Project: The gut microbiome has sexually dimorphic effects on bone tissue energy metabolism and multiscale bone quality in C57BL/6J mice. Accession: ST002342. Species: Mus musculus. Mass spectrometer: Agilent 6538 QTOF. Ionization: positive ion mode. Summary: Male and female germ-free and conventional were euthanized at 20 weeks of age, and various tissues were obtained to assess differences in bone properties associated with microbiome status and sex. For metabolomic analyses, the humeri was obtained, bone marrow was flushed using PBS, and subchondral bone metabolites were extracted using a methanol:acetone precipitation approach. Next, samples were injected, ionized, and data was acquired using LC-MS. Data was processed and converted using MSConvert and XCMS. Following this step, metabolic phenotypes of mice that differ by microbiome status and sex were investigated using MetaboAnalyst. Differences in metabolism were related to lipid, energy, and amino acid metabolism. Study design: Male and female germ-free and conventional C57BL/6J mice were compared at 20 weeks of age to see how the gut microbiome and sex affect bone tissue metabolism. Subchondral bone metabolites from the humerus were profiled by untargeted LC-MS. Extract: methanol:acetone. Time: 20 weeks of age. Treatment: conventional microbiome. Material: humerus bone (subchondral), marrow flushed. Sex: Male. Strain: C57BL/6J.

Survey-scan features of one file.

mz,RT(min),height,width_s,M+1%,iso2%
307.254,21.30,1.0e3,12,-,-
659.281,21.30,9.1e2,10,-,-
105.940,21.32,1.5e3,14,-,-
267.261,21.32,1.3e3,10,-,-
247.124,21.32,9.7e2,10,-,-
285.271,21.34,3.3e3,27,-,-
248.893,21.34,1.3e3,38,-,-
323.221,21.37,9.4e2,18,-,-
217.097,21.39,4.7e3,44,-,-
267.113,21.41,1.1e3,19,-,-
203.046,21.41,9.4e2,10,-,-
217.103,21.43,4.6e3,10,-,-
137.106,21.46,2.7e3,8,-,-
319.219,21.46,9.5e2,19,-,-
441.294,21.46,6.8e2,14,-,-
134.997,21.50,1.5e3,8,-,-
132.063,21.50,1.2e3,12,-,-
126.062,21.50,1.1e3,11,-,-
126.997,21.50,9.9e2,8,-,-
118.907,21.53,1.2e3,10,-,-
231.905,21.55,1.4e3,14,-,-
214.910,21.57,1.1e3,8,-,-
226.152,21.57,1.0e3,10,-,-
226.173,21.57,9.6e2,30,-,-
218.103,21.57,9.0e2,8,-,-
288.918,21.59,1.4e3,8,-,-
381.291,21.62,1.7e3,82,-,-
113.935,21.62,1.1e3,31,-,-
291.187,21.62,1.0e3,29,-,-
297.164,21.64,1.2e3,18,-,-
441.849,21.64,9.3e2,12,-,-
347.125,21.64,8.2e2,5,-,-
111.940,21.73,2.3e3,23,-,-
173.076,21.73,1.1e3,15,-,-
353.263,21.75,2.3e3,29,-,-
262.918,21.75,1.1e3,14,-,-
128.956,21.75,1.1e3,22,-,-
337.097,21.75,8.2e2,15,-,-
115.960,21.78,1.1e3,8,-,-
319.219,21.78,9.9e2,12,-,-
158.070,21.82,1.2e3,14,-,-
217.103,21.84,4.6e3,15,-,-
148.110,21.84,2.1e3,29,-,-
148.089,21.87,1.3e3,12,-,-
267.113,21.87,1.3e3,19,-,-
269.129,21.87,7.6e2,14,-,-
233.906,21.89,1.0e3,10,-,-
259.108,21.91,1.6e3,20,-,-
252.898,21.93,1.3e3,7,-,-
164.925,21.96,6.6e3,30,-,-
133.072,21.96,1.7e3,27,-,-
297.158,21.96,1.1e3,12,-,-
262.129,21.98,1.5e3,16,-,-
760.764,21.98,1.3e3,12,-,-
453.157,21.98,1.1e3,12,-,-
532.844,22.00,2.6e3,16,-,-
334.879,22.00,1.8e3,15,-,-
420.853,22.03,4.6e3,16,-,-
590.809,22.03,3.5e3,12,-,-
395.830,22.03,1.5e3,12,-,-
249.904,22.03,1.3e3,22,-,-
362.897,22.05,6.9e3,19,-,-
335.872,22.05,5.9e3,18,-,-
250.900,22.05,4.5e3,20,-,-
148.105,22.05,2.4e3,12,-,-
733.737,22.05,2.2e3,15,-,-
478.807,22.05,1.9e3,14,-,-
507.825,22.05,1.8e3,16,-,-
617.824,22.05,1.7e3,12,-,-
223.878,22.05,1.6e3,16,-,-
650.763,22.05,1.6e3,11,-,-
845.734,22.05,1.2e3,11,-,-
1221.969,22.05,1.1e3,18,-,-
419.855,22.05,9.9e2,7,-,-
362.890,22.07,6.4e3,16,-,-
505.829,22.07,4.2e3,14,-,-
675.778,22.07,2.5e3,12,-,-
563.787,22.07,2.4e3,18,-,-
337.870,22.07,2.0e3,15,-,-
393.833,22.07,1.9e3,19,-,-
252.893,22.07,1.6e3,12,-,-
354.840,22.07,1.5e3,8,-,-
592.806,22.07,1.5e3,15,-,-
702.804,22.07,1.3e3,16,-,-
225.875,22.07,1.0e3,8,-,-
192.941,22.09,6.5e3,20,-,-
447.872,22.09,4.1e3,12,-,-
165.922,22.09,2.6e3,22,-,-
439.812,22.09,1.6e3,11,-,-
132.099,22.09,1.6e3,136,-,-
413.891,22.09,1.5e3,20,-,-
277.917,22.12,7.3e3,18,-,-
136.045,22.12,2.9e3,23,-,-
308.853,22.12,2.7e3,23,-,-
161.101,22.14,2.6e3,19,-,-
260.925,22.14,2.3e3,27,-,-
310.855,22.14,2.2e3,22,-,-
269.860,22.14,1.8e3,14,-,-
174.143,22.16,4.3e3,53,-,-
148.089,22.16,3.0e3,16,-,-
153.116,22.16,2.9e3,29,-,-
124.617,22.16,2.0e3,16,-,-
297.164,22.16,1.7e3,25,-,-
124.404,22.18,3.9e3,12,-,-
124.699,22.18,1.7e3,11,-,-
114.088,22.18,1.3e3,11,-,-
147.087,22.21,1.2e4,35,-,-
124.400,22.21,3.9e3,22,-,-
233.906,22.21,3.0e3,12,-,-
124.606,22.21,2.1e3,10,-,-
318.884,22.21,2.0e3,11,-,-
124.637,22.21,1.7e3,15,-,-
289.119,22.23,2.5e3,27,-,-
259.108,22.23,2.1e3,23,-,-
215.083,22.23,2.1e3,29,-,-
217.103,22.25,1.2e4,15,-,-
192.155,22.25,7.2e3,98,-,-
158.066,22.25,2.9e3,20,-,-
331.204,22.25,1.6e3,5,-,-
437.190,22.27,1.0e4,29,-,-
305.154,22.27,5.3e3,15,-,-
262.129,22.27,2.1e3,18,-,-
132.075,22.27,2.0e3,50,-,-
169.983,22.30,2.6e3,20,-,-
215.119,22.30,2.0e3,45,-,-
217.097,22.32,1.1e4,41,-,-
118.120,22.32,8.8e3,80,-,-
453.164,22.34,3.1e3,12,-,-
289.155,22.34,2.4e3,31,-,-
172.089,22.34,2.1e3,29,-,-
338.337,22.34,2.0e3,27,-,-
116.102,22.37,1.7e3,16,-,-
438.187,22.39,3.7e3,31,-,-
245.095,22.39,3.0e3,72,-,-
213.139,22.39,2.3e3,20,-,-
301.895,22.39,1.4e3,12,-,-
550.620,22.41,5.9e3,44,55,-
198.125,22.41,4.4e3,16,-,-
453.157,22.41,3.6e3,10,-,-
437.867,22.41,3.0e3,38,-,-
175.952,22.41,2.8e3,31,-,-
295.087,22.41,2.4e3,33,-,-
296.289,22.41,2.1e3,11,-,-
305.154,22.43,6.2e3,117,-,-
175.118,22.43,3.5e3,30,-,-
282.277,22.43,2.4e3,11,-,-
389.243,22.43,1.9e3,30,-,-
184.883,22.46,7.0e3,44,-,-
362.917,22.46,5.1e3,10,-,-
104.954,22.46,3.6e3,8,-,-
146.978,22.46,3.3e3,16,-,-
133.956,22.46,2.8e3,42,-,-
106.955,22.46,2.1e3,14,-,-
332.325,22.46,1.8e3,16,-,-
200.950,22.48,9.1e3,15,-,-
573.840,22.48,2.0e3,40,-,-
464.885,22.48,1.8e3,18,-,-
600.860,22.48,1.7e3,18,-,-
243.936,22.50,1.3e4,52,-,-
162.992,22.50,2.9e3,18,-,-
583.873,22.52,3.6e3,106,-,-
285.329,22.52,2.8e3,56,-,-
453.164,22.52,2.3e3,10,-,-
311.923,22.55,2.5e3,33,-,-
252.871,22.55,2.0e3,11,-,-
104.012,22.55,1.8e3,22,-,-
104.958,22.57,4.3e3,144,-,-
556.856,22.57,3.6e3,12,-,-
641.825,22.57,2.7e3,15,-,-
489.882,22.57,2.2e3,20,-,-
162.996,22.59,3.1e3,5,-,-
522.586,22.59,2.9e3,34,-,-
787.831,22.59,2.7e3,110,-,-
505.852,22.59,2.2e3,20,-,-
641.833,22.62,2.7e3,11,-,-
379.913,22.64,2.7e3,37,-,-
625.863,22.64,2.5e3,22,-,-
845.791,22.64,1.9e3,30,-,-
447.894,22.66,4.2e3,71,-,-
693.843,22.66,2.9e3,23,-,-
368.417,22.66,2.8e3,41,-,-
651.855,22.66,2.7e3,64,-,-
530.855,22.66,2.1e3,23,-,-
200.945,22.68,1.2e4,22,-,-
744.839,22.68,3.0e3,23,-,-
557.874,22.68,2.7e3,37,-,-
410.847,22.68,1.8e3,23,-,-
104.104,22.71,1.2e4,74,-,-
702.850,22.73,6.0e3,26,-,-
296.289,22.73,2.2e3,22,-,-
362.917,22.75,1.2e4,10,-,-
420.882,22.75,6.3e3,26,-,-
404.912,22.75,5.7e3,23,-,-
855.818,22.75,2.9e3,99,-,-
913.774,22.75,1.8e3,10,-,-
515.882,22.77,2.9e3,52,-,-
289.119,22.77,2.6e3,29,-,-
709.810,22.77,2.6e3,20,-,-
558.852,22.77,2.1e3,15,-,-
1032.768,22.77,1.7e3,10,-,-
200.950,22.80,1.2e4,23,-,-
744.848,22.80,3.5e3,11,-,-
218.915,22.82,7.8e3,101,-,-
336.925,22.82,6.1e3,8,-,-
349.176,22.82,2.1e3,20,-,-
198.125,22.84,4.4e3,90,-,-
598.842,22.84,3.3e3,63,-,-
777.799,22.84,2.7e3,41,-,-
777.808,22.87,2.1e3,11,-,-
213.139,22.89,1.9e3,5,-,-
719.843,22.93,2.8e3,114,-,-
217.097,22.96,9.7e3,23,-,-
625.854,22.96,2.9e3,38,-,-
422.875,22.98,3.3e3,97,-,-
702.859,23.00,5.9e3,7,-,-
410.847,23.00,2.6e3,14,-,-
379.907,23.00,2.1e3,7,-,-
420.875,23.02,7.1e3,15,-,-
109.081,23.02,2.4e3,20,-,-
336.918,23.05,7.4e3,83,-,-
530.847,23.05,2.2e3,25,-,-
200.945,23.07,1.1e4,31,-,-
682.794,23.07,2.1e3,25,-,-
666.822,23.09,2.3e3,50,-,-
217.103,23.11,8.3e3,7,-,-
420.882,23.11,7.8e3,7,-,-
404.912,23.16,5.6e3,10,-,-
284.907,23.16,2.5e3,34,-,-
762.809,23.16,2.2e3,59,-,-
352.890,23.18,6.2e3,101,-,-
750.783,23.18,2.5e3,49,-,-
626.838,23.18,2.0e3,31,-,-
870.783,23.21,2.5e3,60,-,-
610.910,23.21,2.3e3,11,-,-
786.826,23.21,1.9e3,33,-,-
608.866,23.23,9.8e3,82,-,-
420.875,23.23,7.5e3,8,-,-
624.837,23.23,6.3e3,89,-,-
556.848,23.23,6.2e3,7,-,-
269.985,23.23,2.3e3,20,-,-
488.867,23.25,5.7e3,104,-,-
146.978,23.25,3.9e3,44,-,-
217.097,23.27,8.9e3,38,-,-
692.827,23.27,6.8e3,80,-,-
676.854,23.27,6.3e3,90,-,-
694.824,23.27,2.5e3,60,-,-
472.898,23.30,6.2e3,83,-,-
305.148,23.30,5.0e3,16,-,-
744.839,23.30,4.5e3,69,-,-
964.773,23.30,3.4e3,90,-,-
437.190,23.30,2.9e3,5,-,-
231.053,23.30,2.3e3,8,-,-
923.804,23.32,2.4e3,74,-,-
938.769,23.32,2.3e3,57,-,-
490.861,23.32,2.0e3,10,-,-
404.905,23.34,6.5e3,64,-,-
760.812,23.34,6.5e3,84,-,-
896.785,23.34,3.8e3,82,-,-
880.817,23.34,2.5e3,63,-,-
133.956,23.34,2.2e3,14,-,-
1016.789,23.34,2.1e3,10,-,-
200.950,23.36,9.4e3,10,-,-
1110.775,23.36,3.0e3,61,-,-
1100.750,23.36,2.4e3,42,-,-
1246.750,23.36,1.7e3,20,-,-
838.824,23.39,9.2e3,76,-,-
540.878,23.39,7.5e3,89,-,-
245.095,23.39,2.3e3,80,-,-
227.950,23.41,4.9e3,112,-,-
368.417,23.41,2.0e3,25,-,-
948.803,23.41,2.0e3,52,-,-
556.848,23.43,5.4e3,20,-,-
437.183,23.43,3.1e3,11,-,-
812.830,23.43,2.5e3,69,-,-
1032.759,23.46,2.3e3,68,-,-
1168.732,23.46,1.9e3,25,-,-
404.912,23.50,4.9e3,22,-,-
515.882,23.50,2.3e3,61,-,-
678.892,23.55,1.9e3,14,-,-
200.950,23.57,9.3e3,11,-,-
213.144,23.57,2.7e3,10,-,-
349.176,23.57,2.4e3,26,-,-
269.991,23.57,2.3e3,7,-,-
828.802,23.59,5.0e3,91,-,-
188.026,23.59,2.2e3,27,-,-
231.058,23.59,2.0e3,19,-,-
420.882,23.61,5.6e3,23,-,-
126.969,23.61,3.1e3,34,-,-
666.822,23.61,2.4e3,10,-,-
598.833,23.61,2.3e3,10,-,-
319.145,23.61,2.0e3,18,-,-
938.758,23.64,1.8e3,7,-,-
854.813,23.64,1.5e3,19,-,-
139.117,23.66,4.7e3,14,-,-
437.190,23.68,3.0e3,18,-,-
289.155,23.68,1.7e3,23,-,-
744.848,23.71,3.4e3,16,-,-
296.289,23.71,2.0e3,14,-,-
530.847,23.71,1.6e3,11,-,-
200.945,23.73,6.7e3,31,-,-
336.925,23.75,4.6e3,15,-,-
610.910,23.75,1.6e3,14,-,-
104.012,23.77,1.6e3,20,-,-
254.244,23.80,2.3e3,38,-,-
298.965,23.82,3.4e3,75,-,-
284.907,23.82,2.3e3,26,-,-
268.257,23.84,2.1e3,27,-,-
120.078,23.84,1.9e3,19,-,-
389.243,23.89,1.9e3,11,-,-
226.210,23.89,1.6e3,7,-,-
336.918,23.93,4.2e3,22,-,-
139.100,23.93,3.8e3,22,-,-
231.053,23.93,3.0e3,44,-,-
132.075,23.93,2.7e3,25,-,-
169.168,23.93,2.5e3,16,-,-
217.097,23.95,7.4e3,7,-,-
437.183,23.95,3.3e3,20,-,-
106.955,23.95,2.7e3,30,-,-
651.855,24.00,1.7e3,38,-,-
217.103,24.02,7.7e3,5,-,-
311.002,24.02,1.5e3,8,-,-
289.155,24.05,1.8e3,10,-,-
192.155,24.09,2.2e3,10,-,-
288.150,24.09,1.8e3,25,-,-
923.805,24.09,1.3e3,10,-,-
116.106,24.11,2.5e3,18,-,-
136.159,24.11,1.5e3,10,-,-
828.792,24.16,2.2e3,12,-,-
362.917,24.20,1.2e4,11,-,-
336.925,24.20,3.1e3,11,-,-
126.973,24.23,2.6e3,29,-,-
162.996,24.25,5.3e3,11,-,-
556.856,24.25,2.9e3,23,-,-
296.289,24.25,1.7e3,18,-,-
744.848,24.27,2.5e3,33,-,-
217.103,24.32,7.6e3,23,-,-
169.168,24.32,1.8e3,8,-,-
437.190,24.34,1.9e3,16,-,-
406.944,24.34,1.7e3,33,-,-
389.243,24.34,1.6e3,26,-,-
104.133,24.36,2.3e3,10,-,-
133.980,24.36,1.6e3,15,-,-
162.992,24.39,6.6e3,106,-,-
556.848,24.39,2.9e3,12,-,-
336.918,24.39,2.8e3,23,-,-
240.230,24.39,1.7e3,10,-,-
746.881,24.39,1.5e3,14,-,-
269.991,24.43,2.7e3,68,-,-
540.887,24.43,2.7e3,11,-,-
719.843,24.43,1.5e3,11,-,-
343.216,24.45,1.6e3,14,-,-
102.215,24.50,1.3e3,14,-,-
136.159,24.52,1.3e3,10,-,-
311.002,24.55,1.7e3,26,-,-
231.053,24.57,2.8e3,19,-,-
120.078,24.57,2.2e3,11,-,-
787.831,24.57,1.3e3,5,-,-
231.058,24.59,2.7e3,26,-,-
203.061,24.59,1.5e3,16,-,-
136.159,24.59,1.3e3,10,-,-
447.894,24.61,2.2e3,7,-,-
556.856,24.61,2.1e3,20,-,-
227.021,24.61,1.8e3,15,-,-
744.839,24.61,1.6e3,8,-,-
171.182,24.61,1.6e3,8,-,-
338.958,24.61,1.4e3,8,-,-
404.905,24.64,1.8e3,11,-,-
331.204,24.64,1.6e3,18,-,-
336.925,24.66,2.0e3,18,-,-
296.289,24.66,1.5e3,11,-,-
191.024,24.66,1.3e3,10,-,-
102.232,24.66,1.3e3,12,-,-
472.890,24.68,1.6e3,12,-,-
678.892,24.70,1.6e3,12,-,-
268.257,24.73,1.6e3,25,-,-
178.154,24.75,1.8e3,18,-,-
139.100,24.77,2.0e3,16,-,-
102.250,24.77,1.3e3,14,-,-
213.139,24.79,1.8e3,11,-,-
189.010,24.79,1.6e3,12,-,-
174.010,24.84,1.6e3,8,-,-
111.088,24.86,4.0e3,71,-,-
651.855,24.91,1.5e3,15,-,-
